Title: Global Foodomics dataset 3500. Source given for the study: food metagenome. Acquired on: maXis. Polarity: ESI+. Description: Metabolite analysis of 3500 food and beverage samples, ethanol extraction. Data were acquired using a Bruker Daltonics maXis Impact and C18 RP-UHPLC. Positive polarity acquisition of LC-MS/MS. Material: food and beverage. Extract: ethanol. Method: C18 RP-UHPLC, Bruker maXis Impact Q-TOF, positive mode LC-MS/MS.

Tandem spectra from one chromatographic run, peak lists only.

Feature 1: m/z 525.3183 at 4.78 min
273.1458 : 773; 274.1482 : 146; 275.1611 : 999; 276.1632 : 145

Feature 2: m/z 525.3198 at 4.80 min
273.1456 : 999; 274.1505 : 129; 275.1610 : 123

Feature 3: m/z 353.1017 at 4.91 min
147.0442 : 141; 149.0222 : 38; 150.0310 : 90; 153.0529 : 114; 161.0578 : 49; 163.0379 : 51; 166.0249 : 56; 191.0354 : 46; 265.0864 : 41; 269.0725 : 35; 293.0816 : 59; 310.0807 : 76; 338.0790 : 166; 353.1021 : 999

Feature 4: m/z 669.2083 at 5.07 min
331.0954 : 592; 332.0965 : 186; 333.0945 : 64; 361.1037 : 883; 362.1096 : 244; 363.1152 : 56; 540.0015 : 64; 558.0118 : 55; 622.0272 : 999; 623.0285 : 184

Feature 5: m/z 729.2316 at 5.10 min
177.0531 : 55; 361.1055 : 819; 362.1071 : 198; 391.1157 : 999; 392.1163 : 175; 393.1266 : 190

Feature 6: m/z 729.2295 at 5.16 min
177.0578 : 57; 361.1053 : 920; 362.1058 : 178; 391.1148 : 999; 392.1188 : 215; 393.1193 : 112

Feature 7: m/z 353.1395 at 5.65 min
117.0312 : 105; 122.0349 : 115; 137.0586 : 999; 145.0278 : 354; 147.0447 : 165; 161.0593 : 258; 163.0389 : 412; 177.0533 : 373; 203.0700 : 100; 225.0907 : 65; 239.0676 : 101; 253.0875 : 238; 271.0923 : 163; 285.1134 : 127

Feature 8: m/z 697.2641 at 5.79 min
107.0496 : 41; 119.0530 : 51; 137.0585 : 126; 147.0437 : 999; 148.0445 : 82; 163.0752 : 55; 177.0546 : 148; 193.0536 : 51; 221.0828 : 53; 289.1066 : 41; 371.1434 : 50; 533.2115 : 41

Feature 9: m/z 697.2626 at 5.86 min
107.0497 : 58; 137.0592 : 148; 145.0272 : 254; 147.0433 : 204; 177.0539 : 999; 178.0564 : 73; 311.0947 : 47; 383.1467 : 48; 391.1149 : 108

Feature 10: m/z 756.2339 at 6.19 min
177.0529 : 141; 388.1103 : 53; 391.1156 : 999; 392.1182 : 183; 397.1109 : 109; 409.1291 : 52; 443.1081 : 47

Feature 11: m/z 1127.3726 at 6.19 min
388.1097 : 42; 391.1148 : 999; 392.1186 : 230; 393.1218 : 47; 397.1120 : 74; 409.1259 : 206; 410.1282 : 49; 572.1671 : 74; 572.6724 : 60; 761.2232 : 49

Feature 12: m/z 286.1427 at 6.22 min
115.0539 : 95; 135.0427 : 250; 143.0510 : 242; 146.0372 : 80; 150.0885 : 52; 161.0598 : 112; 171.0448 : 178; 173.0596 : 106; 201.0555 : 999; 202.0625 : 82; 221.0599 : 56; 225.0933 : 108; 253.0922 : 114; 286.1412 : 98
